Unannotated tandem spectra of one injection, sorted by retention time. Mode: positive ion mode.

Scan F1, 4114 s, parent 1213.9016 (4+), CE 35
**above 20% of base peak** 1482.1898	1399.4969	1260.6500	1034.2544	1476.2668	1154.4954	1361.5988	1493.5248	1164.8816	1267.3582
**5-20%** 1068.1602	1479.7548	1178.8148	1420.6075	1356.1713	1172.0887	410.2775	890.4442

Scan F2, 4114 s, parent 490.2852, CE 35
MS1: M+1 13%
**above 20% of base peak** 365.1175
**5-20%** 472.2234	473.1089

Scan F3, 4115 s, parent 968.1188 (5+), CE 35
**above 20% of base peak** 1044.8324	1065.7777	950.6013	1102.5720	1017.0061	1108.3108	1107.1404	945.8877	1261.5098	1552.3347	1155.7737	697.3150	1051.9319	805.6382	1109.3082	698.4914	1225.6155	788.6080

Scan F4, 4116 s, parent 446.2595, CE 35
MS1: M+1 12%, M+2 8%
**above 20% of base peak** 321.0807	429.1708
**5-20%** 427.7280	430.0830

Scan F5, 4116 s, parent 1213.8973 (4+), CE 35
**above 20% of base peak** 1482.3846	905.8743	1362.0684	1343.5793	824.1757	1361.4575	1054.4294	1052.7075
**5-20%** 1267.0411	734.2083	1376.8116	862.5947	930.6895	945.1881	872.5801	749.3896	988.3446	384.4225

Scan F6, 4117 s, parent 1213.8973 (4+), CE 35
**above 20% of base peak** 1481.7056	1267.1904	1168.5581	1360.6849	1399.2012	889.4165	1488.0226	825.4597	890.0703	1266.5559	1475.4960	1196.4498	1470.1205
**5-20%** 804.6165	1840.1863	1050.5037	784.5630	1051.2966

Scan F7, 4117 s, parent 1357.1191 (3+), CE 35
**above 20% of base peak** 1797.4314	1198.6178	1247.6021	1232.2590
**5-20%** 1248.4320	1404.5942	1649.0562	1796.5740	1460.5875	1847.7087	1304.4883	1591.1608	1461.5365	1648.3567	1219.4946	1183.6842	570.4703	1303.7677

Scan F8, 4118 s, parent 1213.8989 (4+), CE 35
**above 20% of base peak** 1766.2517	1551.4926	1532.9271	1481.8712	1052.3123	966.3136	1055.7871	1266.3662	1134.0188	1051.3538	1432.5070	1195.5610	1476.0291	1132.2721	941.7701

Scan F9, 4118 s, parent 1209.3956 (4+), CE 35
**above 20% of base peak** 754.3027	1165.4196	1253.8864	1167.5811	1129.6681	1163.0410	695.4602	1073.3512

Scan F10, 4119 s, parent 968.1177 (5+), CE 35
**above 20% of base peak** 1102.6848	860.1193	1105.3770	1212.2590	618.4697	941.8803	726.4423	881.2811	756.6131	431.4896	883.2743	527.6707	627.4866	1032.4025	945.8930	429.1974	1166.3335	541.2579

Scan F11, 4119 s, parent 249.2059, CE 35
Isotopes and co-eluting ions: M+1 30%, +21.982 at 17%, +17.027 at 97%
**above 20% of base peak** 173.0221	114.9129	231.1158
**5-20%** 116.9823	174.9056
**below 5%** 100.9203	203.0280

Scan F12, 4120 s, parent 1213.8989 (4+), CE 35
**above 20% of base peak** 1482.9033	1470.8955	1051.4641	1196.1050	1433.2361	1267.0360	1362.6730	1267.8392	1052.5652	1421.0679	1476.5470	1393.6730
**5-20%** 945.7637	1776.6693	858.5511	1056.1720	890.4781

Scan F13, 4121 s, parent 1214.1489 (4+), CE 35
**above 20% of base peak** 1481.6426	1187.9736	1661.5405	1407.0067	889.4727	1426.5415	1054.5376	1063.1401	1268.1646	1427.4254
**5-20%** 1068.4175	1079.3383	869.7013	1196.4496	517.2645	852.9500	938.1945	965.4688

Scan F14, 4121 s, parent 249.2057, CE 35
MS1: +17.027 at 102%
**above 20% of base peak** 172.9205	114.9861
**5-20%** 231.1045	100.9290
**below 5%** 174.9603	206.9808

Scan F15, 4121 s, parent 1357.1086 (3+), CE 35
**above 20% of base peak** 1797.6727	1198.6410	1796.8962	1247.9680	1232.3022	1648.7352
**5-20%** 1247.1920	1460.8813	1304.0000	1847.5916	1183.5251	1404.2476	1534.7469	1297.6433	1218.9878	1197.9939	570.4554	1155.3025

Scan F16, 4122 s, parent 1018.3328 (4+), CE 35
**above 20% of base peak** 1198.6086	832.9688	1270.1174	588.2772	856.1366	1000.5372	1156.5050	722.2763	601.7574	851.8324	915.0490	709.2665	564.3932	813.8707	1121.8806	767.4410	1297.8136	1155.6775

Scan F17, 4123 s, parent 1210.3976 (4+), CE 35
**above 20% of base peak** 1476.4257	1261.4624	1470.3873	1475.7783	1393.7371	1393.1362
**5-20%** 1355.7581	1427.0377	1054.6875	1163.2434	410.2327	1102.6423	1421.2042	1332.5784	1463.6298	1427.9130	1047.1394	1254.1401

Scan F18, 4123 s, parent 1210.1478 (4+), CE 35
**above 20% of base peak** 1476.0443	1261.2686	1469.8600	1255.3054	1464.0260	1393.4142	1102.4401	1557.1422
**5-20%** 1427.0725	1073.0972	1356.4801	1261.9451	1163.5876	1080.5645	1437.0189	1727.1571	1054.3976	1162.8820

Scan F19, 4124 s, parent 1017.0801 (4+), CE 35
**above 20% of base peak** 970.5798	971.3107	1372.2179	1155.1313	1063.6941	855.4867	999.0138	896.0122	1183.4807	780.8161	784.3877	765.9615	662.8071	1186.0663	1180.1472	1240.4833	491.6494	1267.3673

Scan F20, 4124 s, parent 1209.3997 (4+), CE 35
**above 20% of base peak** 812.4242	1047.3521	1636.5675	1084.2322	472.4641	870.6808	916.9347	517.1304	884.6979	938.5371	447.6292

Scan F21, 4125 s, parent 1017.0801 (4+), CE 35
**above 20% of base peak** 983.8385	1155.9983	1000.6453	996.2902	1269.3173	766.5927	855.8162	1270.0984	846.1711	856.6179	1064.0051	914.1493	999.1541	1312.4657	1233.5961	957.8550	879.8988	790.2235

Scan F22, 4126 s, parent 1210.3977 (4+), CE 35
**above 20% of base peak** 1476.2882	1261.4548	1470.2162	1393.6997
**5-20%** 1427.1311	1163.2803	1355.6141	1054.4979	410.2683	1349.8427	1464.2585	1477.1393
**below 5%** 1356.4445	1756.3835	557.2216	1051.4260	1452.0664

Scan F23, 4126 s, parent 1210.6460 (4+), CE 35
**above 20% of base peak** 1476.5220	1261.6903	1470.6063	1393.8428	1427.4871
**5-20%** 1356.1213	1054.4153	410.3714
**below 5%** 1103.1384	1262.5156	1477.5459	1256.1010	1168.8679

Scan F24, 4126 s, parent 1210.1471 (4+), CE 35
**above 20% of base peak** 1475.9755	1261.1859	1393.3527	1470.0912	1426.9449	1355.6395
**5-20%** 1254.8940	1756.2317	1591.3499	922.9305	1464.2644	799.6873	1191.6644	1054.8390	1757.2102	998.4252	1221.6899	1430.2311

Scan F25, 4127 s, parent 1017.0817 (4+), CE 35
**above 20% of base peak** 970.7021	1216.8263	1063.4846	902.6409	1132.4933	1085.8289	983.6984	1082.9281	973.4004	600.7733	1008.3673	1135.4114	1371.6924	1268.3765	1122.3501	887.3077	979.1841	947.0852

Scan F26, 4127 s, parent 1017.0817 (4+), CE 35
**above 20% of base peak** 914.9653	1081.5491	1082.6639	1225.4529	951.5474	1217.5616	972.2921	957.7224	901.9434	1215.9092	1131.8110	1132.8154	1116.1238	978.5454	1097.8019	1000.4786	1092.2664	797.2278

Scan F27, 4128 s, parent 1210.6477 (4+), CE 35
**above 20% of base peak** 1476.6190	1261.7126	1470.6008
**5-20%** 1393.6273	1427.2230	1427.9088	1054.4296	1394.3550	1256.0393	1475.9988	1356.0719	1055.4558	1163.4423	1103.3413	1892.2195	1089.4773
**below 5%** 557.4606	1117.4478

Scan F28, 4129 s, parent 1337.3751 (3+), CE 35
**above 20% of base peak** 1476.6045	1618.4692	1370.5214	1477.5449	1617.6970	1619.3344	1421.2133	1371.4512	1420.4628
**5-20%** 1038.2535	1268.4581	1037.3652	1128.1462	1169.4967	1419.4988	1267.7905	773.2040	1265.9960

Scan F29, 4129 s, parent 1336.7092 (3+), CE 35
**above 20% of base peak** 1617.4735	1475.6490	1476.6946	1618.3386	1370.2245	1419.0608	1369.4493	1266.7769
**5-20%** 1036.1686	1215.6917	1419.8383	1038.3818	771.1326	1420.6598	1370.8721	773.2078	1690.9824	1291.3397

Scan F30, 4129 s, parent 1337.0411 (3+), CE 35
**above 20% of base peak** 1476.4945	1618.5616	1370.4783	1617.6334	1477.2670	1420.3942	1475.6022	1419.5177	1371.3667	1369.7305
**5-20%** 1036.1490	771.3699	1037.7621	1267.3606	1619.5477	1749.7117	1266.3191	1569.4022

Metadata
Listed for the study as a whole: Petroselinum crispum, blank sample
MS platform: LTQ-FT (Thermo Fisher Scientific)
Sample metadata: cultivar: Paramount; tissue: shoot; treatment: greenhouse grown, 34S labeled; organism: Petroselinum crispum
Data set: LC-MS analysis of parsley
Accession: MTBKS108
